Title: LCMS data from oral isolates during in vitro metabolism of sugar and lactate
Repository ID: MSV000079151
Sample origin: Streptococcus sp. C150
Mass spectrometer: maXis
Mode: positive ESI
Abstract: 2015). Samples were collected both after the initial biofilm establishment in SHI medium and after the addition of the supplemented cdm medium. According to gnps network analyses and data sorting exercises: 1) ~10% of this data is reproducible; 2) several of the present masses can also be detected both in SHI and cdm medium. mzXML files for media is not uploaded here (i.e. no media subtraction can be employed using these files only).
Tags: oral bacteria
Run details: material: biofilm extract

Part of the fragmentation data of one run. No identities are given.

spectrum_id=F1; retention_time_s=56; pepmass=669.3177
m/z,RelativeIntensity (%)
137.070,13
172.077,12
183.106,9
212.109,13
226.040,12
240.088,10
244.127,21
245.125,10
266.108,23
269.087,11
270.139,9
275.108,12
276.112,15
305.159,10
325.161,9
331.961,9
340.173,11
355.119,12
368.997,11
373.957,12
398.831,10
414.189,18
440.129,9
450.059,13
477.986,19
480.173,10
481.197,9
495.008,14
511.254,28
527.188,12
539.992,12
622.025,100
623.022,22
625.985,10
647.969,11
669.310,56

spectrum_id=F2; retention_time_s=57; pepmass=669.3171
m/z,RelativeIntensity (%)
155.083,11
161.049,9
169.095,9
189.078,9
209.131,12
211.107,9
250.910,9
257.003,11
266.114,10
268.020,15
289.939,11
307.036,12
339.175,11
360.102,11
393.045,9
396.988,10
401.027,10
413.271,15
443.061,11
453.019,10
454.987,12
462.112,10
471.136,11
496.972,10
511.252,11
530.236,10
531.804,12
551.815,11
571.216,10
586.075,10
618.687,11
622.022,100
623.034,17
651.292,9
654.001,10
669.314,25

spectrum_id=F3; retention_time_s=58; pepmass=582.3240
m/z,RelativeIntensity (%)
129.102,49
130.101,6
139.085,7
141.104,6
155.077,6
181.134,6
184.971,7
204.970,6
212.105,6
215.140,26
216.143,6
222.084,6
222.132,7
239.144,6
239.231,6
240.129,8
241.140,8
272.930,7
282.147,6
294.159,7
295.143,7
304.096,6
306.165,8
344.245,7
353.052,6
357.173,9
368.197,7
404.094,7
432.435,7
434.967,6
453.485,10
487.259,6
497.509,6
524.035,6
558.005,11
582.319,100

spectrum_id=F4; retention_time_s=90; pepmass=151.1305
m/z,RelativeIntensity (%)
105.054,9
116.927,12
119.072,10
120.081,11
121.080,7
128.020,10
128.981,11
132.002,10
132.081,9
132.995,10
134.096,58
134.941,8
135.103,100
136.107,16
148.106,4
149.013,9
151.128,18

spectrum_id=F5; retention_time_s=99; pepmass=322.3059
m/z,RelativeIntensity (%)
112.895,4
130.069,6
130.159,100
131.174,9
132.097,7
132.165,7
145.099,4
152.995,7
153.061,7
172.916,8
181.132,10
212.039,10
226.990,9
245.153,7
247.085,5
249.180,7
250.992,9
260.888,4
262.939,9
275.976,6
276.949,5
280.221,8
284.119,12
287.103,10
288.108,11
299.095,7

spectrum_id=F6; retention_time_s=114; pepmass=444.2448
m/z,RelativeIntensity (%)
105.980,16
107.972,10
130.050,14
140.991,12
144.024,11
145.037,13
147.072,10
148.005,47
150.905,12
169.129,14
190.949,14
224.884,12
227.104,10
233.986,10
235.985,13
244.127,100
260.936,12
279.994,32
282.913,13
298.930,12
298.978,26
321.018,11
328.146,12
351.405,12
361.035,13
363.050,12
380.981,15
382.713,17
385.096,12
394.158,10
399.129,11
401.091,10
402.707,12
408.149,10
426.997,12
441.295,13

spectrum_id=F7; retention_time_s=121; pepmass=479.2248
m/z,RelativeIntensity (%)
130.994,15
168.023,11
183.979,11
187.007,14
197.126,10
220.110,11
237.118,9
238.078,11
244.163,12
246.920,13
253.087,14
271.098,15
279.040,14
283.103,100
295.068,10
299.061,11
312.947,13
313.201,10
317.102,13
335.090,22
365.154,13
385.088,11
388.097,11
389.046,10
407.108,10
408.137,10
420.116,9
423.435,14
440.192,11
440.893,12
445.716,12
450.849,12
453.265,10
454.541,10
456.044,11
457.039,13

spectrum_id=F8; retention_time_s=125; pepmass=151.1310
m/z,RelativeIntensity (%)
91.054,18
98.974,12
107.050,10
107.072,10
110.974,8
120.081,17
121.085,8
128.016,4
132.004,11
134.095,61
134.953,13
135.006,11
135.104,100
136.106,34
139.092,11
148.113,8
151.130,47

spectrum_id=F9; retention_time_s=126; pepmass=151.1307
m/z,RelativeIntensity (%)
104.010,13
110.008,9
110.975,10
118.965,14
119.069,14
120.084,24
125.050,14
128.983,9
132.004,25
132.074,13
133.006,17
134.095,65
135.104,100
136.108,19
141.954,12
149.135,9
151.130,22

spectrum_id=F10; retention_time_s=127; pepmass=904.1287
m/z,RelativeIntensity (%)
98.974,11
261.061,11
283.101,37
284.111,13
284.978,10
334.992,9
424.964,11
441.270,7
459.924,6
491.984,10
528.344,21
541.138,13
593.955,7
599.926,13
602.004,8
618.023,9
622.022,9
623.025,9
626.996,7
631.119,9
633.867,6
637.897,6
644.008,100
645.014,23
646.015,10
647.062,9
659.954,6
674.937,14
679.318,9
707.003,11
718.890,12
737.531,10
767.640,12
787.071,14
815.963,10
862.099,12

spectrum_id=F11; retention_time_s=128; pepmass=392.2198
m/z,RelativeIntensity (%)
102.050,31
122.059,34
128.092,28
129.067,40
129.099,35
144.079,30
145.087,33
149.023,100
171.079,29
182.086,38
218.081,28
242.146,28
242.964,34
244.167,27
249.070,31
250.989,34
254.114,31
289.908,31
291.048,28
297.984,30
301.184,38
306.091,28
311.161,27
332.916,30
333.187,30
339.993,38
347.747,27
349.014,42
353.965,43
358.011,30
360.005,88

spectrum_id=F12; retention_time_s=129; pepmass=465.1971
m/z,RelativeIntensity (%)
115.054,12
121.082,11
129.099,11
143.081,9
147.040,10
148.077,11
183.055,12
188.091,12
189.088,9
189.996,10
196.090,12
205.080,9
244.129,12
258.994,14
260.855,12
261.126,12
264.869,11
265.942,13
272.881,12
275.008,10
318.131,22
319.134,9
336.827,9
337.181,10
345.095,12
361.909,11
376.115,10
394.913,12
404.182,15
405.027,10
414.907,10
421.504,11
424.119,11
442.935,16
447.184,16
465.195,100

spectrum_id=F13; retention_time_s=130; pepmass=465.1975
m/z,RelativeIntensity (%)
103.064,9
120.080,21
132.014,8
134.978,6
139.050,8
143.082,14
159.078,7
171.045,7
171.075,15
172.077,9
181.057,7
189.087,8
205.081,24
206.077,7
206.097,7
241.941,7
260.123,8
261.129,15
262.120,9
263.123,6
265.164,9
272.120,7
318.128,37
328.121,8
350.130,7
393.175,8
394.166,7
400.685,8
404.682,7
414.101,9
421.885,8
438.015,7
438.903,6
442.508,7
463.380,7
465.195,100

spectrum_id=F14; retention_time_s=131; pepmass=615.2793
m/z,RelativeIntensity (%)
102.052,15
129.100,11
150.057,6
199.109,6
205.097,8
212.045,7
213.142,6
222.126,7
223.120,7
240.134,13
246.117,9
247.111,51
248.113,20
249.082,7
259.138,6
278.156,6
310.859,7
337.181,6
338.194,7
351.158,7
351.192,6
353.961,8
365.184,7
369.178,8
399.932,6
417.664,7
478.003,6
507.569,8
520.215,6
541.166,9
549.634,9
565.243,6
594.236,9
597.292,6
612.268,7
615.280,100

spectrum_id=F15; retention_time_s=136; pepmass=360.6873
m/z,RelativeIntensity (%)
105.033,6
110.070,13
116.070,10
129.104,7
139.050,6
148.041,7
153.069,7
163.073,7
176.121,13
177.120,8
178.134,8
181.068,7
186.895,7
193.128,8
199.072,8
201.139,9
203.134,8
205.084,13
209.992,7
223.165,9
226.118,17
244.130,6
248.916,6
267.119,6
269.943,6
281.155,9
304.173,6
307.800,8
318.691,10
326.709,7
331.213,7
332.204,7
339.084,7
351.024,7
359.136,9
360.685,100

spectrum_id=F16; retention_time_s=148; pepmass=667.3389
m/z,RelativeIntensity (%)
139.083,14
155.089,14
157.097,16
173.093,16
181.132,16
270.146,18
272.161,16
275.117,15
283.144,13
286.139,14
299.136,13
323.237,16
336.122,13
339.177,13
354.924,13
359.177,18
408.209,13
414.202,13
418.075,14
427.145,19
436.201,13
474.698,16
496.510,17
497.145,14
502.363,18
525.097,13
528.024,14
540.020,15
558.039,13
569.296,14
620.296,16
622.023,97
623.020,22
651.845,13
654.235,15
667.345,100

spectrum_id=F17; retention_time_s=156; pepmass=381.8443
m/z,RelativeIntensity (%)
116.069,17
155.078,27
183.157,16
223.147,17
229.156,33
239.086,15
240.169,17
248.103,18
257.919,15
264.096,16
266.131,25
268.167,19
271.938,24
286.115,18
286.180,26
289.949,34
309.671,15
310.060,14
312.955,14
313.203,25
329.977,15
331.015,15
332.124,17
334.024,17
334.118,17
341.117,16
342.022,15
350.011,18
354.032,16
358.126,14
365.192,18
367.184,17
369.015,23
377.174,15
380.128,14
381.845,100

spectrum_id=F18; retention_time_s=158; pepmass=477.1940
m/z,RelativeIntensity (%)
163.028,6
171.073,5
183.073,6
207.024,6
210.948,6
229.121,6
231.104,5
235.067,6
237.119,7
239.065,6
249.088,7
259.946,5
260.949,5
264.076,6
268.121,5
281.076,6
281.145,6
285.960,6
306.109,6
342.085,6
359.128,12
362.095,6
369.143,7
369.670,7
373.149,5
378.127,13
378.365,5
382.904,5
383.087,5
386.010,8
392.063,8
400.685,5
453.553,5
454.219,6
474.188,8
477.194,100

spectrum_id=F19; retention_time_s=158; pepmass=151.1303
m/z,RelativeIntensity (%)
90.979,9
91.051,8
97.990,7
106.058,6
107.068,7
108.078,7
110.975,7
115.054,7
119.072,5
120.081,8
122.063,3
122.081,8
132.003,6
134.094,27
135.103,100
136.107,14
137.069,5
148.109,6
151.130,41

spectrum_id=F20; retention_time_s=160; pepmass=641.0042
m/z,RelativeIntensity (%)
157.093,22
188.105,26
240.171,21
317.998,22
334.034,22
337.100,23
395.344,25
407.449,26
409.150,24
413.261,61
414.282,26
430.901,20
456.265,23
456.878,30
488.037,23
503.131,20
512.585,28
523.010,32
529.685,20
531.152,24
541.990,25
563.593,20
575.013,21
575.151,23
602.008,19
602.040,22
608.487,22
609.253,21
619.315,20
621.010,24
636.194,25
636.796,24
637.268,23
639.199,20
639.269,25
640.997,100

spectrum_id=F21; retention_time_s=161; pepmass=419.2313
m/z,RelativeIntensity (%)
110.063,10
144.110,12
171.072,10
171.111,10
177.009,12
178.107,12
191.021,13
193.031,10
233.099,12
249.151,14
255.140,15
268.131,21
276.123,11
283.107,13
283.898,11
286.135,11
317.193,11
326.792,11
327.069,12
331.015,10
334.060,11
334.175,100
334.679,64
335.185,14
341.029,11
345.062,11
359.140,10
364.021,15
366.166,11
375.095,12
388.956,10
399.152,11
400.221,11
409.686,11
415.828,12
417.209,10

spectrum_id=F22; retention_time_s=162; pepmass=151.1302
m/z,RelativeIntensity (%)
96.046,6
110.976,7
118.073,7
119.033,6
120.081,14
121.076,8
123.013,5
132.004,4
134.095,49
134.940,8
135.104,100
136.105,20
138.090,7
148.116,6
151.131,30

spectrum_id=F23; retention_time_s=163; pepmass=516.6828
m/z,RelativeIntensity (%)
110.071,14
138.057,14
172.095,14
182.958,16
246.110,16
275.117,17
301.053,15
312.159,15
316.920,15
336.126,41
337.133,15
339.033,17
358.035,14
359.128,48
365.032,17
366.033,14
375.205,16
392.654,15
401.142,55
409.155,14
424.656,17
429.122,16
431.806,19
448.654,15
452.156,15
455.101,18
456.657,16
467.162,16
481.154,20
487.044,17
499.704,19
505.200,14
508.242,17
510.704,17
514.209,16
516.683,100

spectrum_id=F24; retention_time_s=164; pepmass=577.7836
m/z,RelativeIntensity (%)
127.087,24
153.103,16
159.114,23
181.102,10
225.108,13
245.089,10
257.150,11
317.658,10
327.682,10
332.164,10
362.023,10
365.139,11
381.200,10
404.206,15
405.209,12
407.704,19
408.701,10
410.726,11
416.224,13
459.468,10
473.900,10
478.465,11
484.734,100
485.238,57
485.732,13
486.241,17
502.546,12
503.930,10
513.267,14
538.641,12
541.282,10
545.764,12
550.259,10
570.298,30
575.722,10
577.784,81

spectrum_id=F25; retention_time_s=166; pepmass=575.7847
m/z,RelativeIntensity (%)
127.088,38
143.111,38
159.112,57
172.105,38
185.093,37
255.140,65
270.984,36
311.172,51
334.180,46
339.167,76
342.085,38
345.198,44
367.951,49
368.195,43
375.698,39
376.192,42
377.688,36
379.845,36
388.187,36
396.187,100
397.691,36
462.900,39
484.246,45
484.730,54
485.234,68
491.283,36
494.725,40
513.255,43
524.190,42
546.136,37
554.299,65
560.781,41
566.777,62
567.279,38
570.296,44
571.305,46

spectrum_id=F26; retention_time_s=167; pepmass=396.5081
m/z,RelativeIntensity (%)
98.065,80
123.094,71
130.123,71
153.105,74
157.016,74
230.143,71
246.084,81
248.078,84
251.106,76
267.099,74
268.109,80
280.141,71
281.105,89
294.111,78
294.169,80
313.171,100
323.136,72
335.823,74
335.954,72
345.010,74
347.981,71
352.155,76
365.976,77
377.970,72
378.411,73
378.663,84
380.171,76
381.837,72
385.682,81
391.838,71
392.161,72

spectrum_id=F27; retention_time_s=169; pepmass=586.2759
m/z,RelativeIntensity (%)
102.058,9
127.088,14
143.116,9
147.073,9
171.079,9
189.095,9
195.113,9
205.078,18
209.261,9
226.121,11
280.138,10
282.147,9
285.146,14
311.175,13
321.207,9
329.200,9
333.160,12
334.125,9
336.951,9
338.106,9
458.125,10
483.738,9
493.977,10
504.449,10
519.557,10
534.772,9
547.238,10
558.015,23
566.782,9
571.292,10
575.292,28
575.794,15
578.914,11
584.270,13
584.741,18
586.276,100

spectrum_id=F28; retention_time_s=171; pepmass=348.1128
m/z,RelativeIntensity (%)
135.972,55
168.000,48
179.918,42
180.976,46
185.007,42
187.104,41
191.043,49
193.026,43
219.022,46
227.032,42
229.084,62
229.121,42
230.055,52
235.036,57
243.933,51
247.126,42
263.133,49
271.193,71
280.075,51
293.099,48
296.139,60
304.141,51
312.127,55
313.944,40
315.112,47
325.107,45
329.110,46
348.108,100

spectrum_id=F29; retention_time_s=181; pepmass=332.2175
m/z,RelativeIntensity (%)
107.050,9
111.090,11
124.115,11
126.127,11
128.105,18
132.102,25
138.090,13
155.117,24
156.122,11
159.048,13
164.074,11
173.128,26
182.017,10
187.143,27
190.057,11
195.119,12
201.123,100
202.129,11
208.056,15
219.172,10
222.114,16
224.105,9
230.110,13
231.065,12
232.941,13
233.146,69
234.155,21
243.133,9
252.938,9
289.055,12
296.188,19
308.052,12
314.210,21
314.830,11
315.221,10
332.218,33

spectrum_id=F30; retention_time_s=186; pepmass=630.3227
m/z,RelativeIntensity (%)
103.054,10
111.036,8
147.074,20
148.075,7
199.145,10
217.132,7
222.124,11
227.107,8
230.901,8
240.132,13
244.127,55
245.130,12
247.004,7
306.147,8
310.193,8
344.119,8
369.192,17
370.919,8
384.939,8
392.654,9
396.188,7
441.263,8
472.164,8
473.251,11
531.184,9
555.913,11
560.276,7
582.856,9
596.246,8
611.244,7
618.295,8
621.789,8
625.223,9
627.280,8
627.325,8
630.321,100
